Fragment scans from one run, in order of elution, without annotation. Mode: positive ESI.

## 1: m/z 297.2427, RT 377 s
183.1382/100%
95.0860/30%
169.1589/28%
81.0705/28%
71.0862/22%
63.9614/21%
57.0706/19%
67.0549/19%
109.1015/17%
69.0707/14%
135.1169/10%
83.0862/9%
251.2370/9%
121.1013/9%
97.1017/9%
184.1414/9%
57.0342/7%
55.0550/7%

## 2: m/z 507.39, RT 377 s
375.2873/100%
376.2907/42%
488.3716/14%
489.3751/8%
393.2972/7%
154.0839/6%
377.2930/3%
64.0407/3%
507.3852/2%
394.3012/2%
357.2753/2%
374.3043/1%
272.1389/1%
235.1303/1%
470.3615/1%

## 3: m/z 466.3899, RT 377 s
95.0860/100%
86.0970/82%
109.1015/71%
132.1021/64%
69.0705/53%
97.1016/36%
121.1015/33%
123.1171/33%
81.0705/29%
107.0859/28%
83.0861/28%
137.1326/27%
135.1170/26%
149.1327/18%
55.0550/16%
93.0704/14%
111.0808/13%
177.1638/13%

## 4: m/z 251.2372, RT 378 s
95.0860/100%
81.0704/71%
109.1015/51%
169.1588/46%
67.0549/45%
69.0705/42%
57.0706/34%
57.0343/33%
71.0862/28%
83.0861/28%
121.1014/21%
97.1016/17%
93.0704/16%
135.1169/16%
55.0550/15%
107.0859/14%
153.1272/11%
73.0474/11%

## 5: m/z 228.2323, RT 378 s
228.2322/100%
88.0762/22%
102.0917/12%
57.0706/9%
74.0606/5%
116.1072/4%
71.0862/4%
69.0706/2%
85.1017/2%
130.1230/2%
83.0861/1%
100.0762/1%
144.1383/1%
97.1016/1%
95.0859/1%
55.0549/1%
71.0496/1%
158.1540/1%

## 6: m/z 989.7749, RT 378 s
375.2872/100%
506.3820/20%
488.3712/18%
376.2903/10%
507.3853/4%
393.2988/3%
489.3746/2%
154.0840/2%
357.2771/1%

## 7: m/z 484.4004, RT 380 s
95.0860/100%
86.0970/82%
109.1016/75%
132.1020/69%
69.0706/44%
97.1017/36%
123.1169/31%
121.1014/31%
135.1167/30%
83.0861/29%
81.0705/27%
137.1327/26%
107.0858/23%
177.1645/16%
55.0550/16%
149.1322/16%
93.0704/14%
205.1592/12%

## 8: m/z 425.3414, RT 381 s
95.0859/100%
107.0858/87%
121.1013/72%
175.1480/69%
109.1014/68%
161.1324/61%
119.0856/60%
81.0704/60%
135.1169/58%
133.1013/56%
147.1166/53%
149.1324/48%
187.1480/47%
189.1636/46%
205.1588/45%
105.0701/44%
203.1792/44%
221.1536/42%

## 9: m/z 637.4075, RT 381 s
637.4080/100%
163.0390/20%
164.0425/8%
181.0494/2%
203.1797/2%
204.1835/1%
205.1585/1%
95.0862/1%
177.1646/1%
165.0442/1%
182.0536/1%
145.0282/1%
135.0443/1%
135.1173/1%
133.1015/1%
81.0705/1%
151.0398/1%
149.1329/1%

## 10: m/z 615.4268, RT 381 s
597.4153/100%
277.1434/50%
233.1537/26%
579.4046/24%
347.2217/23%
598.4189/21%
317.2108/15%
193.0860/12%
329.2109/12%
427.2849/12%
315.1960/12%
331.2275/11%
165.0910/10%
333.2064/8%
375.2170/7%
81.0704/7%
445.2949/6%
429.2618/6%

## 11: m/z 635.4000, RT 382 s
163.0391/100%
181.0496/13%
203.1796/11%
205.1588/8%
164.0424/5%
177.1639/4%
145.0284/4%
95.0860/3%
175.1484/3%
149.1325/2%
135.0442/2%
163.1484/2%
107.0860/2%
135.1169/2%
121.1014/2%
189.1643/2%
133.1013/2%
187.1481/2%

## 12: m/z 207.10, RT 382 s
207.1017/100%
115.9644/93%
133.9749/20%
164.0833/16%
192.0782/8%
119.0858/7%
151.0755/7%
147.1170/3%
116.9734/3%
184.0012/2%
121.1016/2%
93.0706/2%
133.1011/2%
149.0598/2%
95.0860/2%
189.1638/2%
142.9751/2%
177.0914/2%

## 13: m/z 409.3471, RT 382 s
177.1639/100%
203.1796/99%
95.0860/93%
205.1589/79%
149.1326/76%
121.1015/74%
107.0859/67%
163.1482/66%
109.1016/55%
175.1482/50%
133.1013/40%
189.1638/38%
81.0705/37%
135.1170/35%
187.1482/29%
147.1170/29%
119.0859/28%
93.0703/25%

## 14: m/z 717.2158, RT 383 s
717.2153/100%
505.1116/23%
657.1927/20%
63.9395/12%
63.9432/5%
658.1981/5%
506.1140/2%
81.0704/1%
187.1831/1%
121.1012/1%
112.8963/1%

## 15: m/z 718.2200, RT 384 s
718.2191/100%
505.1110/39%
657.1944/34%
658.1993/25%
506.1134/19%
179.0704/3%
492.3405/2%
598.1818/2%
65.8921/2%
659.2037/2%
125.0970/2%
597.1711/1%
445.0876/1%
333.8243/1%
479.1302/1%
235.8649/1%
119.0858/1%
95.0862/1%

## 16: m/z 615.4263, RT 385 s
597.4153/100%
375.2167/21%
598.4183/20%
579.4050/19%
263.1276/18%
347.2219/17%
427.2839/14%
221.1171/10%
333.2059/9%
445.2939/7%
429.2630/7%
391.2495/6%
329.2112/6%
209.1176/5%
315.1955/5%
317.2093/5%
561.3920/5%
361.1992/5%

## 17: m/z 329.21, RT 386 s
187.1117/100%
227.1431/13%
213.1275/12%
64.0600/10%
269.1897/9%
199.1116/7%
188.1152/6%
75.0266/6%
171.0813/5%
121.1013/4%
95.0859/4%
93.0370/4%
81.0704/3%
109.1017/3%
93.0702/3%
133.1008/2%
147.1165/2%
107.0861/2%

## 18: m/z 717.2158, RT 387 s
717.2165/100%
505.1124/51%
657.1967/19%
506.1138/4%
519.1248/4%
409.1740/3%
445.0861/3%
542.0582/3%
294.8957/3%
228.1586/3%
400.9031/3%
93.0701/2%
243.1855/2%
76.0224/2%

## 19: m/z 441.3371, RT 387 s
217.1590/100%
187.1484/77%
163.1483/72%
189.1639/71%
109.1016/67%
95.0861/66%
119.0859/63%
121.1015/60%
107.0860/58%
161.1326/57%
179.1432/56%
133.1015/46%
235.1696/42%
81.0705/42%
201.1641/42%
147.1171/42%
135.1171/39%
159.1171/33%

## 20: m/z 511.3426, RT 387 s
187.1480/100%
189.1636/51%
227.1791/48%
173.1324/47%
201.1636/46%
387.3040/43%
135.1168/36%
229.1587/34%
119.0857/33%
465.3364/28%
265.1953/23%
95.0859/21%
213.1636/20%
121.1014/20%
161.1326/19%
133.1013/19%
107.0857/17%
175.1480/15%

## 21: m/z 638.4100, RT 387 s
638.4106/100%
64.0463/3%

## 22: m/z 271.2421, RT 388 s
271.2419/100%
201.1638/66%
175.1482/49%
109.1015/32%
95.0859/30%
105.0702/28%
149.1325/28%
215.1796/27%
81.0704/24%
189.1638/24%
119.0857/21%
161.1326/21%
121.1014/18%
163.1481/17%
137.1324/17%
107.0859/17%
187.1483/15%
69.0705/15%

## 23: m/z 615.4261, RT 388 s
277.1435/100%
597.4150/99%
413.2689/85%
579.4052/47%
233.1538/41%
317.2112/32%
598.4192/25%
329.2109/25%
431.2790/21%
347.2216/21%
331.2266/21%
64.0056/19%
315.1959/19%
373.2018/19%
193.0861/18%
375.2165/17%
165.0911/15%
395.2583/15%

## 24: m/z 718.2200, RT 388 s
718.2185/100%
505.1101/60%
657.1934/42%
658.1965/29%
506.1134/24%
235.0947/6%
597.1744/5%
479.1327/4%
598.1727/3%
179.0709/2%
461.1206/2%
103.0869/2%
478.1221/2%
65.8907/2%
507.1148/1%
95.0859/1%
462.1278/1%
544.7034/1%

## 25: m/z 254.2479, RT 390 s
83.0861/100%
69.0705/76%
97.1016/64%
57.0706/50%
81.0704/34%
135.1169/34%
95.0860/32%
71.0862/31%
121.1014/29%
100.0761/29%
114.0917/28%
55.0550/26%
111.1171/23%
109.1015/22%
97.0653/22%
111.0807/21%
149.1326/21%
219.2109/21%

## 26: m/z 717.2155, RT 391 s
717.2149/100%
505.1112/81%
657.1918/24%
506.1103/12%
235.0943/3%
658.1981/3%
281.0948/2%
458.7610/2%
73.8741/2%
543.8510/2%

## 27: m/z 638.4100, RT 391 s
638.4112/100%
65.2696/2%

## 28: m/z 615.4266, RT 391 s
597.4153/100%
413.2692/64%
375.2168/40%
263.1277/29%
579.4050/25%
598.4193/22%
431.2797/19%
347.2220/19%
315.1952/13%
221.1172/12%
361.2023/12%
373.2007/11%
414.2723/11%
333.2055/11%
317.2114/9%
345.2072/9%
64.0586/8%
395.2599/8%

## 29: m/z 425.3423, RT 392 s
95.0861/100%
189.1639/73%
109.1016/70%
121.1015/68%
135.1170/65%
175.1483/61%
107.0860/61%
119.0859/58%
133.1014/57%
203.1796/52%
149.1327/51%
147.1170/49%
81.0705/47%
187.1482/45%
161.1327/43%
191.1797/41%
105.0703/38%
163.1483/36%

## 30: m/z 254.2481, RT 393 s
83.0861/100%
69.0705/82%
97.1016/74%
57.0706/59%
95.0860/38%
81.0704/37%
135.1169/37%
121.1014/32%
71.0861/32%
114.0917/31%
100.0761/30%
55.0550/28%
149.1325/26%
97.0653/24%
219.2107/23%
111.1171/23%
109.1016/23%
111.0808/22%

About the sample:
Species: Euphorbiaceae
MS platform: Q-Exactive Plus
Preparation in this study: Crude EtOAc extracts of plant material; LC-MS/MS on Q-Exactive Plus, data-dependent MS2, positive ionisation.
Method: Q-Exactive Plus, ddMS2, positive mode
Material: plant crude extract
Extract: ethyl acetate
Setting: New Caledonia
Project: New Caledonian Euphorbiaceae part2
Accession: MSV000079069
